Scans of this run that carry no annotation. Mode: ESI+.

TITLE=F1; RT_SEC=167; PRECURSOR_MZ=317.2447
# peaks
99.0777=2.4  111.0426=2.8  112.1159=2.1
123.0768=2.5  140.1080=5.0  151.0779=2.8
158.1145=2.4  159.1180=2.1  162.9749=8.4
163.9825=2.6  169.1248=2.6  186.1495=2.3
187.1342=2.2  204.1600=59.1  204.2038=2.2
205.1659=12.4  209.1192=2.2  214.1425=12.3
215.1469=2.1  216.0614=2.1  227.1234=2.5
237.1020=2.1  240.9866=10.1  253.1874=2.7
256.0630=2.4  256.1012=2.1  260.1237=2.2
269.1404=2.6  283.1012=2.1  289.0473=2.2
294.1077=2.6  299.2334=7.8  315.1204=2.1
315.1767=2.3  315.2320=2.1  317.2435=100.0
$$$$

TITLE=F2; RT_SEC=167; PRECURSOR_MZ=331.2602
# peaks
87.9037=3.8  100.1119=51.5  102.0555=3.4
102.1259=5.0  112.1109=4.2  123.0948=4.0
135.0556=4.1  138.0535=4.3  140.1026=3.6
155.1339=3.7  158.9699=3.7  166.9806=4.1
172.1300=3.4  174.0625=4.6  186.1472=4.3
201.1079=3.5  213.0877=5.6  226.0898=3.7
251.0872=4.4  252.9894=3.3  255.1085=3.4
257.0704=3.3  263.1223=3.4  271.2036=5.6
311.1512=3.6  313.0887=5.0  313.1239=3.8
313.2545=7.2  314.2660=4.6  315.2547=4.3
329.1006=3.4  329.1729=4.8  331.2579=100.0
$$$$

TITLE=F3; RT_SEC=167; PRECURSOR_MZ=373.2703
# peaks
100.1115=26.3  133.0853=6.0  139.1243=6.6
163.0866=8.3  179.0714=7.1  189.0969=6.9
189.1275=5.3  190.0368=8.3  194.0582=6.0
200.8907=6.0  209.1173=8.9  213.0528=6.3
237.0529=6.8  237.1020=6.1  263.1047=6.1
281.0567=7.1  292.1960=7.3  294.9617=7.1
297.0608=6.9  309.1078=5.8  311.1196=7.3
313.6700=6.6  314.8908=6.8  315.0851=5.8
331.2307=7.6  334.0912=8.6  340.1060=5.8
354.9276=7.3  355.1376=7.3  369.8051=6.8
370.1305=6.1  373.2699=100.0
$$$$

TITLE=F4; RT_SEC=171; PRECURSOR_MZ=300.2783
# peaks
100.1125=3.1  105.0672=3.1  127.1196=3.1
139.1102=2.9  140.1438=10.4  153.1225=3.3
164.9499=3.0  169.1257=10.5  171.1224=3.6
191.1001=3.3  219.0982=3.7  220.1017=11.6
221.7979=3.6  229.0742=2.9  234.0441=3.0
235.1660=3.0  238.0806=2.9  239.0674=3.3
245.8949=3.3  248.1001=3.2  255.1593=3.2
257.9743=3.2  258.9982=6.2  263.7322=3.0
264.2280=4.1  271.1653=3.2  272.0805=3.5
275.1356=2.9  275.1984=4.6  277.1034=3.1
280.1059=3.3  282.1790=5.2  292.2606=3.4
292.8394=4.0  298.2386=8.1  300.2777=100.0
$$$$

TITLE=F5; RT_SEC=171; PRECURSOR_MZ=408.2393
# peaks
100.1065=7.5  101.1127=8.0  108.0524=7.7
120.0489=7.9  135.1181=8.8  146.1141=7.5
160.0584=8.6  167.1040=6.8  178.9488=9.0
181.0959=8.0  189.0723=8.4  189.0942=8.0
191.1084=6.8  193.0779=6.6  205.1016=8.4
209.1160=8.0  211.1253=6.6  213.0847=10.6
221.1549=9.1  247.1605=6.4  249.1388=7.5
251.1313=6.9  285.1523=8.2  297.0573=6.4
312.1315=6.4  331.0988=6.0  345.1753=6.6
362.1146=6.8  371.1420=6.4  386.0313=7.5
403.0813=7.5  406.1819=6.8  408.2386=100.0
$$$$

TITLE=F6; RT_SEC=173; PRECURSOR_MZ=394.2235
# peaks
59.9334=4.1  100.1122=6.4  140.0014=3.8
145.0696=4.2  146.1190=3.6  153.0143=3.9
159.0002=4.6  161.9931=3.8  179.0874=4.7
187.1153=5.1  193.9059=4.8  201.0375=4.1
207.0360=5.5  236.1071=5.2  239.9824=4.3
246.1711=4.8  257.0195=4.8  258.1279=3.9
264.0290=6.8  269.0583=4.2  292.9894=3.8
310.0605=4.2  311.1619=4.5  314.1321=4.0
315.2090=5.1  326.1468=3.8  336.2339=7.3
337.2419=4.7  351.0874=4.4  357.1962=3.9
370.8854=4.6  375.0944=4.5  385.6992=4.3
392.0653=4.2  392.2427=5.6  394.2232=100.0
$$$$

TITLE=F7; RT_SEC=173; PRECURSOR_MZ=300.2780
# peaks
93.9128=6.7  111.0831=5.3  122.0966=6.1
127.1148=6.8  140.1451=9.6  162.9731=5.5
169.1236=15.3  170.1305=5.5  179.9648=6.5
182.1232=5.8  184.1297=5.2  190.9104=8.0
213.1055=5.8  220.1042=6.0  222.1361=6.2
232.1451=5.6  253.0275=6.2  256.1269=7.0
257.2448=8.9  260.1271=7.9  261.9182=5.6
261.9642=6.8  262.1082=5.6  263.7345=6.6
264.2408=5.7  265.2075=5.7  271.1295=5.6
274.1595=7.2  275.1985=7.7  277.0208=7.3
281.0936=5.6  282.1870=7.6  285.2231=5.6
297.7015=7.7  298.2373=34.7  300.2764=100.0
$$$$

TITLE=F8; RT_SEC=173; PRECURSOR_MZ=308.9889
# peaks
105.0714=3.0  109.0983=4.8  133.0670=3.7
147.0492=2.9  154.0656=6.5  158.0847=4.9
159.0855=3.5  161.0673=2.9  167.0579=3.0
181.8279=2.8  182.0825=28.0  183.0832=3.0
191.9458=3.2  196.1071=4.7  214.0718=18.7
215.0757=3.1  216.0846=2.6  216.8697=3.3
225.1094=3.1  229.9307=3.4  248.9851=4.3
257.1184=3.4  259.0465=3.6  264.0546=3.5
267.0907=3.6  272.8922=4.9  273.2014=3.0
306.9876=3.8  307.2039=3.0  308.9883=100.0
$$$$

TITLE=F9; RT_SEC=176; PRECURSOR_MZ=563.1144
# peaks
100.1183=8.8  166.0429=6.4  174.0964=5.5
178.0498=6.5  205.0814=6.1  246.1505=6.2
265.0222=7.8  273.1152=6.2  296.9402=6.5
307.1590=6.1  311.1086=7.5  319.0681=5.6
347.1745=8.5  349.0349=7.4  364.0836=6.1
369.0471=5.6  376.0800=17.1  390.8556=5.5
391.0405=6.1  393.0299=5.5  397.1449=5.5
424.1516=6.7  433.6524=5.5  434.1219=35.9
435.1276=12.6  436.1239=8.7  438.1277=6.2
444.1682=6.1  487.5921=6.4  499.3347=6.7
505.0660=5.6  519.1251=6.8  528.4831=6.9
543.1774=6.4  543.2444=5.9  563.1119=100.0
$$$$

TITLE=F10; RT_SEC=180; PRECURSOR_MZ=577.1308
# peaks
177.0924=9.3  181.9108=11.5  182.1578=7.9
192.0392=10.5  201.9468=9.3  208.9444=9.3
210.1400=9.7  218.8876=8.1  233.0462=8.1
238.1171=8.3  263.0656=10.5  269.1140=9.1
278.0396=17.0  289.1417=14.1  307.0393=8.1
316.1737=8.7  370.1797=8.3  376.0834=13.5
377.1742=7.9  378.0986=8.5  409.0848=8.3
413.2133=10.1  448.1379=40.0  449.1339=29.5
457.2283=8.3  461.0751=7.9  467.4907=7.9
507.7938=10.5  515.1803=7.9  530.6542=9.9
534.1443=8.9  574.2210=8.9  574.2592=8.7
575.1752=8.1  575.2325=8.3  577.1282=100.0
$$$$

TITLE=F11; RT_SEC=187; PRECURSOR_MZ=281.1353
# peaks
95.0833=4.7  128.0255=4.3  129.0681=4.9
134.9747=4.6  135.0764=4.7  136.0892=4.8
139.0398=4.4  149.0469=5.1  153.1053=4.9
165.1314=4.4  165.9970=4.9  167.0655=5.8
173.0111=4.9  175.0723=5.6  181.0369=5.4
182.0667=4.3  184.9759=5.2  190.1658=4.5
193.0799=5.4  196.0986=5.3  197.9284=5.1
199.1118=4.6  203.1013=5.5  205.1329=11.2
215.0591=5.5  223.0903=6.0  232.0449=5.7
234.1114=5.3  241.1213=5.4  247.1340=4.5
250.1860=5.1  252.1195=4.6  267.1165=4.5
279.1558=12.0  279.1925=6.7  281.1366=100.0
$$$$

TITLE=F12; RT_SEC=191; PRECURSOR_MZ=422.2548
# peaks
114.1279=10.3  115.1292=3.6  153.0706=2.3
158.1176=3.2  159.1178=2.3  163.0788=2.6
167.1115=2.7  179.1057=2.6  183.0669=2.6
187.0931=2.4  189.0173=2.3  189.1322=2.4
194.0468=2.3  205.1213=2.4  207.1358=2.4
211.1423=2.3  223.0902=2.3  233.0735=2.5
248.1311=3.3  290.1714=2.7  309.1039=3.1
312.0607=4.4  313.8881=2.4  318.1870=2.4
319.1108=2.6  328.1286=2.6  328.8655=2.6
345.2488=2.7  348.1988=2.6  367.1836=2.5
372.6537=2.7  395.3542=2.9  397.1449=3.2
415.8593=2.4  420.2223=2.3  422.2544=100.0
$$$$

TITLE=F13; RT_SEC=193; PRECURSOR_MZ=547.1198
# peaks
109.1039=5.4  156.1395=4.6  177.1006=5.2
192.9784=4.3  193.0986=4.9  204.1052=5.2
207.1332=4.8  213.0760=4.6  215.1145=5.0
244.1098=4.2  263.1208=5.2  265.1554=5.4
272.1019=4.6  278.1513=4.3  294.9616=5.1
317.1765=4.9  319.0177=4.5  329.1150=4.3
350.0959=4.4  359.1848=4.6  366.2579=4.5
418.1284=35.1  420.1304=6.6  429.1966=5.1
471.1692=4.4  471.2167=6.8  481.2629=5.7
499.1175=4.7  501.1204=4.4  503.0470=4.5
512.3343=4.3  525.6691=4.6  528.1590=4.9
545.1023=7.8  545.2934=6.1  547.1161=100.0
$$$$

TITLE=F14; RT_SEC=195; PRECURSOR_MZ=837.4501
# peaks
151.1097=6.5  160.0407=5.9  167.0346=7.5
174.0651=5.9  184.0405=6.2  210.1461=6.1
227.0664=6.7  283.0958=5.5  288.9255=6.1
301.0740=5.3  301.1742=6.7  303.1194=21.3
304.1207=8.4  331.1148=5.8  363.0844=5.5
374.1734=5.8  382.0996=6.5  418.2784=5.6
430.1208=7.3  430.2188=100.0  431.2212=44.8
432.2240=13.7  433.2196=8.4  434.7936=5.5
437.1041=5.6  438.0492=6.5  438.1887=5.5
499.2331=5.6  545.1302=7.0  599.1633=6.1
675.3060=6.1  698.3760=6.5  735.0638=6.4
765.0639=6.8  833.4473=5.9  835.3951=6.1
$$$$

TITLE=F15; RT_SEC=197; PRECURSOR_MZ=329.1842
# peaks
94.1154=4.1  119.0914=3.4  121.1067=3.6
122.0614=4.3  132.8282=4.9  135.0718=3.1
155.0868=4.6  170.0785=3.9  176.0533=3.5
180.1089=3.6  183.1156=3.7  184.0594=4.5
187.1124=3.4  188.1075=3.5  207.1361=4.1
212.0372=4.1  218.0465=3.6  224.0832=3.6
229.1311=94.6  230.1360=23.0  231.1439=3.6
233.1194=3.9  240.9576=4.0  242.9637=4.2
248.1440=3.2  269.1992=4.3  271.1392=3.8
273.1222=30.8  274.1255=8.6  291.0302=3.6
294.2579=3.3  321.1339=3.4  327.1858=3.2
327.2186=3.2  327.2510=3.6  329.1831=100.0
$$$$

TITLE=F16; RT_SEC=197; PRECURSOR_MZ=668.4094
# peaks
153.9981=10.4  154.0278=7.5  156.1395=9.9
157.1419=7.3  172.0856=7.5  182.9917=7.3
203.0800=8.6  210.1507=31.5  211.1525=7.6
231.0818=9.0  234.1233=8.2  241.0660=21.1
242.0739=7.3  259.0807=41.0  259.1296=7.6
260.0778=11.6  263.1402=8.8  295.0916=8.6
303.1253=8.0  359.2075=8.4  360.2154=7.6
368.1736=14.9  386.0548=8.4  386.1780=27.1
387.1754=10.4  444.2335=11.4  495.2637=9.7
501.1516=9.1  513.2714=10.3  549.1666=9.0
622.5129=8.2  654.2109=7.6  665.2147=8.0
666.3474=13.1  666.4856=7.5  668.4078=100.0
$$$$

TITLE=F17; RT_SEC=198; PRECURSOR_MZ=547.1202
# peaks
148.0813=0.9  167.1091=0.9  185.0408=0.9
185.0706=0.9  192.0118=0.9  193.0870=1.5
206.0278=1.2  248.0383=2.9  267.0579=0.9
306.0715=1.1  319.0143=1.8  331.1400=0.9
333.0239=1.0  336.0839=0.9  348.0893=1.9
355.0399=1.4  363.0063=2.7  376.1196=4.8
377.0205=1.3  377.1239=1.2  378.0249=1.1
379.0199=0.9  418.1281=10.1  419.1323=3.7
430.2113=0.9  432.1868=0.9  439.6833=0.9
446.1945=1.0  477.0748=1.1  491.9487=0.9
503.1223=3.4  504.1331=1.8  505.1514=1.0
517.0390=0.9  545.2999=6.4  547.1184=100.0
$$$$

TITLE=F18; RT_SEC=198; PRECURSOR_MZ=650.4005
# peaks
85.0589=2.0  100.1105=1.7  141.0179=2.1
149.0979=1.8  156.1397=3.1  157.1482=2.1
167.0294=1.8  173.0849=1.7  182.1519=4.0
190.0422=1.7  210.1484=18.1  211.1505=5.6
212.1675=1.8  224.1605=2.0  232.1301=4.9
233.1337=3.4  241.0678=64.4  242.0720=5.7
243.0740=2.7  345.1751=1.9  355.2499=2.2
368.1676=28.8  369.1702=4.5  377.2422=2.1
381.1959=3.6  419.0193=1.7  419.3249=1.9
428.1291=1.7  437.3743=1.7  439.3203=2.1
495.2687=6.0  495.3493=1.9  496.2739=6.2
560.5867=1.7  637.3633=1.9  650.3973=100.0
$$$$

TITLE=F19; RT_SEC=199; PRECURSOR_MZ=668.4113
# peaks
100.1144=5.0  126.0291=4.2  141.0213=4.7
142.0196=4.1  154.9405=3.6  159.0278=8.1
166.0533=3.6  182.1606=3.9  210.1458=30.9
211.1526=11.7  216.0320=3.7  241.0651=19.0
252.0878=4.3  256.1489=3.7  259.0783=35.7
260.0804=4.1  271.1652=3.7  346.1928=5.3
353.4254=4.0  355.2617=4.0  368.1665=19.3
369.1723=5.7  386.1773=28.6  387.1815=5.2
388.1822=6.3  444.2329=4.7  447.2569=3.6
495.2665=7.8  496.2711=4.0  512.2620=4.0
520.2571=3.9  570.8782=5.5  650.4038=9.3
666.3786=7.3  666.6907=3.9  668.4094=100.0
$$$$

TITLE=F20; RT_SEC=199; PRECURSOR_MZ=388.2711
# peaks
108.0916=3.4  114.1277=34.1  115.1309=4.2
148.1080=4.4  160.1311=5.4  171.1156=3.4
187.1211=3.5  192.9174=3.3  203.1054=3.5
204.1051=3.8  205.1100=3.3  210.0853=3.5
211.1309=4.3  226.2183=3.2  235.1597=3.7
264.1548=4.0  308.1111=3.0  308.9070=2.1
309.1477=3.2  332.1331=3.1  347.1859=3.7
349.8607=3.7  351.7735=3.5  382.2239=3.3
386.0193=3.0  386.1171=4.4  388.2695=100.0
$$$$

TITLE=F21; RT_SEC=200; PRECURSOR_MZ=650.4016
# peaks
141.0370=0.6  156.1382=1.5  210.1486=8.9
211.1556=1.0  224.1607=0.5  232.1297=1.7
241.0689=21.6  242.0701=2.2  243.0766=0.6
328.1798=0.6  355.2528=0.9  368.1676=14.6
369.1740=2.5  370.1711=0.8  377.2383=1.2
378.2410=0.5  381.1981=1.0  495.2687=4.8
496.2742=0.7  569.7759=0.5  648.3878=0.6
650.4000=100.0
$$$$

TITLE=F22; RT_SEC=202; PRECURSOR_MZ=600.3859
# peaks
145.0480=12.9  146.1198=7.3  156.1383=69.1
157.1403=9.4  158.1381=6.2  166.0973=8.6
172.0989=8.9  182.1153=7.2  183.1655=6.5
205.0877=8.3  210.1494=11.5  211.1512=6.8
213.0880=6.4  214.9923=7.3  237.1146=7.6
272.1492=16.7  273.1029=7.8  283.1029=6.5
300.1437=35.8  301.1526=11.9  301.2485=100.0
302.2513=22.1  303.2599=10.5  317.1862=5.9
330.0875=7.2  407.2282=6.7  421.1986=6.8
427.2392=6.8  511.0925=8.4  517.2030=8.0
522.4850=6.2  525.8205=6.1  527.0124=7.3
527.7391=6.8  585.2300=6.5  597.4846=7.3
$$$$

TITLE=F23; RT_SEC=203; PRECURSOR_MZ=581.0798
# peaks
161.0976=5.9  221.1198=6.1  222.0204=7.4
231.1606=5.5  279.1782=4.9  284.1552=5.8
319.0616=5.1  347.1715=5.0  353.0443=4.9
354.0360=5.0  365.0251=6.3  395.2521=6.6
401.1419=5.1  412.1063=6.3  413.1655=7.8
416.1067=5.6  418.1317=9.5  426.1305=8.0
439.1373=5.4  452.0855=18.7  453.0926=9.1
454.0907=10.3  455.0965=5.3  455.2184=5.3
466.9797=6.1  469.1413=6.5  505.2057=5.9
505.6039=5.0  507.0864=5.0  537.0933=5.3
547.1185=6.4  562.6817=5.0  567.2373=5.0
578.2961=5.5  579.1115=4.9  581.0767=100.0
$$$$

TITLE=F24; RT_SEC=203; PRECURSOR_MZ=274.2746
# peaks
48.0003=5.0  93.0661=5.0  105.0714=5.3
109.0644=5.9  118.9481=5.7  133.9800=5.0
137.0895=5.6  151.1171=5.9  153.0143=6.6
159.0780=5.0  161.0976=5.7  163.1096=5.0
166.0843=7.5  169.1015=5.3  187.1643=5.3
193.9751=6.3  195.0939=5.5  202.1254=5.0
204.1793=5.9  206.1149=5.2  213.1662=6.0
231.1758=4.6  234.9495=5.3  235.9298=7.5
245.9325=5.6  250.9328=5.5  274.2735=100.0
$$$$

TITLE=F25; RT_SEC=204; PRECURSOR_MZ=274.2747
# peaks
96.0890=5.4  105.0696=6.2  133.1036=5.4
137.0614=5.7  144.0906=5.9  145.0690=7.0
145.0982=6.1  154.9628=5.7  156.0996=5.5
169.1002=5.7  170.1070=5.9  171.1704=5.0
185.1248=5.5  188.0255=4.8  188.0856=5.5
196.1487=5.7  203.1128=5.5  204.1137=7.4
213.1254=7.3  214.1668=4.8  215.1291=6.3
220.1322=5.1  226.1316=6.8  231.1740=10.3
236.0916=5.7  243.0350=5.0  272.2249=5.8
272.2939=6.2  274.2731=100.0
$$$$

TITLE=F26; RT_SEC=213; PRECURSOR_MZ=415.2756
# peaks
100.1133=10.5  137.0955=4.5  148.1154=6.7
154.9852=4.8  156.1321=5.7  158.1168=4.4
166.0387=4.5  179.0717=5.6  185.1033=4.6
193.0504=4.4  214.9250=4.7  219.0323=4.8
220.9393=5.1  245.1216=4.4  249.0730=4.7
259.0913=5.1  272.1181=6.2  273.2178=4.3
290.0466=5.1  311.1303=4.8  320.1299=16.7
320.6741=4.8  321.1126=4.9  321.1401=7.9
323.2096=18.6  333.1389=4.4  336.8765=4.5
337.1798=4.5  366.9479=4.8  373.2079=5.6
397.2329=4.4  398.0624=4.8  398.2430=5.4
413.1959=6.0  413.2321=4.5  415.2740=100.0
$$$$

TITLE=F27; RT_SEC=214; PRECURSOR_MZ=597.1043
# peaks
107.0843=5.1  156.1495=5.6  161.0495=5.2
166.0323=8.4  171.9987=5.5  182.0299=6.4
184.0416=37.4  190.0172=8.4  221.1227=4.9
241.0565=5.3  243.1127=5.8  254.0542=5.0
278.0479=10.5  288.9459=5.3  294.0367=4.8
312.1884=5.0  360.0894=6.4  371.0334=6.5
407.0324=7.0  408.0800=8.2  414.0549=5.2
423.0288=7.5  432.1443=11.7  433.1427=13.1
434.1496=7.2  466.1058=17.2  468.1024=7.9
489.0884=7.4  548.9988=5.3  561.1357=21.9
562.1323=15.0  563.1584=5.1  593.3171=5.0
594.8063=5.3  595.0943=68.7  597.1021=100.0
$$$$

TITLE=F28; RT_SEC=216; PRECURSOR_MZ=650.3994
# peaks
139.0444=5.6  179.1245=5.1  182.1533=8.5
189.0572=4.9  193.0446=5.7  210.1468=12.9
225.1359=4.8  226.9613=5.3  232.1280=10.5
237.1570=4.9  239.0533=7.0  241.0675=28.8
242.0703=5.5  262.1404=4.6  264.8831=5.3
302.2387=5.6  355.2556=7.3  360.1282=4.8
366.1560=7.9  367.1559=6.3  367.1877=4.8
368.1703=22.7  369.1675=7.5  370.1855=5.3
375.2365=4.7  447.8988=4.8  492.2577=6.0
494.2808=4.8  495.2641=6.5  526.1298=5.4
586.3450=6.0  590.3048=4.6  594.3980=6.2
595.1406=5.5  648.3780=48.7  650.3967=100.0
$$$$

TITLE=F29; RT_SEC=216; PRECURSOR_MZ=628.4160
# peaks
100.1104=11.0  101.1166=7.6  114.1332=6.3
156.1394=39.2  166.0836=8.0  171.0652=22.2
173.0805=13.9  175.0748=7.4  198.1131=6.8
200.1634=7.1  201.0739=6.1  210.1479=29.3
211.1463=6.1  213.0381=6.0  228.1562=6.0
234.1536=8.8  264.0254=6.5  272.1591=6.8
276.1267=9.4  298.1621=6.9  300.1765=11.5
301.2461=7.9  326.1603=49.4  327.1601=11.7
328.1754=100.0  329.1770=14.6  355.0436=6.5
379.0475=7.2  436.1348=6.3  437.0455=6.3
455.2518=6.9  470.1047=9.8  591.2869=6.0
595.1027=6.9  608.3470=6.3  625.4258=6.0
$$$$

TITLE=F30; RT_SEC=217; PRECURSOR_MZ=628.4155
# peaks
100.1129=14.0  101.0207=7.4  109.0645=10.4
114.1355=7.9  149.0957=7.9  156.1394=26.6
166.0792=7.4  173.0798=17.1  182.1555=7.9
201.0783=16.0  205.1303=7.5  210.1480=50.4
211.1550=11.5  224.0595=9.3  228.1618=17.2
249.0134=8.1  300.1751=9.0  301.2425=12.2
301.2676=9.0  322.0836=8.4  326.1601=60.7
327.1610=7.9  328.1747=100.0  329.1788=11.5
350.1613=8.1  423.4684=8.8  466.0211=8.3
466.1080=8.4  468.0901=9.7  483.3045=8.1
486.3195=7.4  523.0535=8.4  587.6974=8.4
592.3191=9.7  595.0912=12.0  620.0379=7.9
$$$$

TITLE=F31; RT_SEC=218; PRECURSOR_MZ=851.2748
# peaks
136.0823=10.4  140.0580=15.0  141.0703=8.9
153.9991=12.1  166.0324=27.7  167.0374=9.1
171.0548=20.2  172.0082=20.0  184.0416=28.3
202.0039=12.1  213.1111=11.2  215.1294=10.8
249.1077=9.1  253.1954=10.4  271.2030=15.2
272.2085=17.5  307.1551=11.0  309.0311=14.1
337.0317=14.1  347.1679=8.9  355.0387=21.0
439.2084=8.9  473.2370=8.9  525.0936=15.4
526.3864=9.4  527.0996=9.8  528.1066=14.8
543.1050=17.3  544.1108=12.9  606.2733=9.1
702.2109=10.4  710.2116=10.4  813.3015=13.5
815.2876=11.2  849.2743=100.0  851.2723=97.1
$$$$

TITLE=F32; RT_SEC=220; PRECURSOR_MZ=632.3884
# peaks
149.8327=8.2  156.1411=12.3  173.0816=8.8
189.1515=10.1  210.1472=45.2  211.1495=15.3
223.0555=34.4  225.0695=25.6  226.0686=8.6
244.0971=8.4  259.1293=9.3  278.0446=12.7
304.1520=8.4  312.1628=9.0  328.1740=39.3
329.1758=72.0  330.1765=11.6  332.1507=8.2
350.1523=17.4  352.1815=9.9  355.0398=8.6
382.2277=8.2  387.9298=9.5  407.0508=9.7
460.2039=9.0  466.1075=39.1  467.1119=15.1
468.1065=10.5  489.2418=9.3  492.8833=10.5
499.9978=9.9  595.0959=61.5  596.0961=17.4
597.0978=16.8  629.8734=9.5  632.3876=100.0
$$$$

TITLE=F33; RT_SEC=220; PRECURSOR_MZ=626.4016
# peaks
98.0225=8.3  100.1120=26.0  101.0266=7.4
101.1166=7.8  107.9675=8.1  133.9821=7.8
156.1376=26.2  171.0629=20.6  173.0816=15.7
174.0833=7.9  199.0584=6.7  200.1633=6.7
210.1462=18.6  214.0473=6.3  226.9492=8.1
228.1562=6.3  283.0955=7.8  288.9219=6.7
298.1626=12.1  300.1903=6.9  301.2457=14.8
310.1647=8.1  325.1715=14.6  326.1601=40.8
327.1611=7.4  328.1754=100.0  329.1779=15.7
348.2064=9.2  352.0833=6.7  365.1842=7.9
455.2727=6.9  466.1056=9.9  551.0847=6.9
595.0931=22.2  596.1460=8.3  623.3688=8.1
$$$$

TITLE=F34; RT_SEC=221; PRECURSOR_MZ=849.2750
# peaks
140.1047=7.4  153.9954=11.8  158.1126=7.4
166.0324=16.8  172.0043=11.8  184.0444=22.0
185.0488=7.4  198.9065=8.3  202.0005=7.9
207.0298=7.1  240.1577=8.3  309.0409=7.1
337.0323=13.6  339.0353=7.1  355.0436=26.5
423.6886=7.4  445.2469=7.6  525.0858=13.9
527.0877=11.0  543.1045=9.9  545.1033=7.4
557.1985=7.6  561.0758=13.8  563.0546=10.2
599.2891=9.5  624.0573=7.3  773.0107=9.2
799.4794=10.4  807.9940=10.0  813.3014=14.7
813.4078=7.6  816.2958=10.0  836.3273=7.3
846.8182=8.3  847.4540=11.3  849.2687=100.0
$$$$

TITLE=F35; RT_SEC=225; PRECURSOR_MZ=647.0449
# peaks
156.1395=22.7  157.0835=24.3  174.0862=23.2
182.1528=24.3  210.1521=67.4  210.2067=37.0
225.1272=24.3  228.1567=24.3  232.1208=26.0
239.0575=41.4  241.0671=75.1  262.1436=36.5
263.1403=24.3  311.1267=22.7  326.1481=22.7
328.1781=25.4  344.1693=39.2  345.1723=22.1
349.1433=24.3  355.2690=24.3  362.1976=26.0
366.1574=39.2  367.1613=24.9  368.1695=37.0
369.1739=23.8  381.2016=55.8  399.0517=22.1
463.7765=21.5  493.2479=24.3  509.8733=30.4
522.8394=25.4  570.2892=28.2  586.3585=48.1
587.2436=22.7  644.2563=23.8  647.0442=100.0
$$$$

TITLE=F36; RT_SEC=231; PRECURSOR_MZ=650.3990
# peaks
194.1525=5.6  210.1506=10.9  211.1524=7.0
215.1467=5.2  225.0674=5.5  228.1635=6.8
230.0754=5.4  235.9235=5.3  239.0484=8.0
240.0655=4.9  241.0676=34.1  243.0692=6.1
255.2324=5.1  262.1488=9.8  262.1790=5.2
295.2112=6.5  368.1710=19.3  369.1715=5.3
377.2431=5.3  397.2922=4.9  437.1983=8.4
438.1928=7.7  449.1839=5.6  493.2654=5.2
495.1148=5.1  495.2673=4.8  496.2703=7.8
519.1957=6.1  550.3858=6.7  551.3843=6.3
587.3502=5.4  599.1389=6.0  647.3958=4.8
648.0545=7.9  648.3777=20.8  650.3964=100.0
$$$$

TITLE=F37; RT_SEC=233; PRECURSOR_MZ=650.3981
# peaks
122.0966=6.1  126.0940=5.5  157.0785=5.5
210.1499=21.5  211.1520=7.8  232.1330=5.5
239.0581=4.9  241.0689=21.2  242.0794=7.7
243.0844=13.5  262.1395=8.4  325.2021=5.9
352.1727=8.2  367.1620=4.9  368.1673=19.4
369.1662=10.7  437.1902=12.5  439.2040=8.9
483.4049=4.8  495.2755=14.3  509.0243=5.3
524.3058=5.2  550.3744=11.4  551.3845=8.4
558.2900=5.1  569.7903=4.9  581.3886=5.2
582.2095=5.6  586.3273=8.9  593.1910=7.0
599.2561=6.4  604.3535=5.1  606.4396=4.9
640.4177=5.2  648.3843=25.8  650.4000=100.0
$$$$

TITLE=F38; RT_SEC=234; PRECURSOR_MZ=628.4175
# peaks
100.1124=10.9  101.0235=6.2  145.0862=5.3
154.0599=6.9  156.1395=30.5  166.0831=5.6
173.0785=18.7  173.0980=8.3  201.0741=9.6
210.1491=23.1  221.9906=5.6  223.0594=9.0
261.0844=5.7  273.0988=6.2  293.1085=6.4
300.1479=5.5  300.1793=10.4  301.2452=9.1
302.2539=5.9  303.2466=5.2  304.1265=7.1
310.1865=5.2  314.1601=7.0  326.1607=23.4
328.0904=5.6  328.1744=100.0  329.1777=26.3
329.2415=5.0  437.1855=6.0  447.2109=5.9
467.1926=5.7  471.8391=5.3  519.9624=5.3
541.2662=5.2  595.0936=5.3  625.2707=5.0
$$$$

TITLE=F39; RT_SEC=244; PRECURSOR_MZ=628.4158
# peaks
49.9151=8.9  100.1124=15.2  101.1128=11.2
145.0488=9.9  156.1372=26.0  158.9637=9.1
168.1388=16.5  169.1429=8.7  173.0788=14.8
174.0859=8.9  183.1597=11.2  185.0925=9.9
185.1440=12.0  210.1467=26.6  211.1551=12.3
223.0548=10.6  247.1325=8.7  272.1489=35.9
300.1453=100.0  301.1418=11.0  301.2452=18.2
301.2780=9.5  302.1480=8.5  326.1578=12.9
328.1752=95.1  329.1795=16.1  329.2420=57.9
330.2475=12.7  350.1613=8.7  364.1511=8.7
385.2773=9.9  401.2297=11.4  435.6867=9.5
495.2526=9.5  595.2096=9.7  625.2548=15.0
$$$$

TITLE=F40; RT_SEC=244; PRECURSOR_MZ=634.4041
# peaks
100.1145=4.0  101.1167=4.3  123.0242=4.6
161.9601=4.1  210.1510=6.6  211.1501=4.9
223.1398=3.9  225.0727=19.8  226.0797=5.8
227.0485=4.0  227.0908=10.1  232.1340=6.4
240.9174=4.1  241.0694=19.5  250.1442=8.0
259.1297=4.3  302.1479=4.8  321.2160=3.9
337.2345=4.0  350.1548=5.9  352.1732=9.9
353.1863=5.0  354.1894=4.4  368.1690=8.1
380.2036=4.0  437.1833=4.1  454.9890=3.8
479.2716=5.1  502.0923=4.5  524.3559=4.4
548.1085=4.1  559.1791=4.0  567.0901=4.5
598.0775=3.9  632.3888=20.3  634.4016=100.0
$$$$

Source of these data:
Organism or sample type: Cyanobacteria
Acquired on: maXis
Preparation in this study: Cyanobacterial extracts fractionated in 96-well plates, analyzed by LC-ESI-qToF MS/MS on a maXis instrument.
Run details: method: LC-ESI-qToF MS/MS, maXis
Project: Cyanobacteria
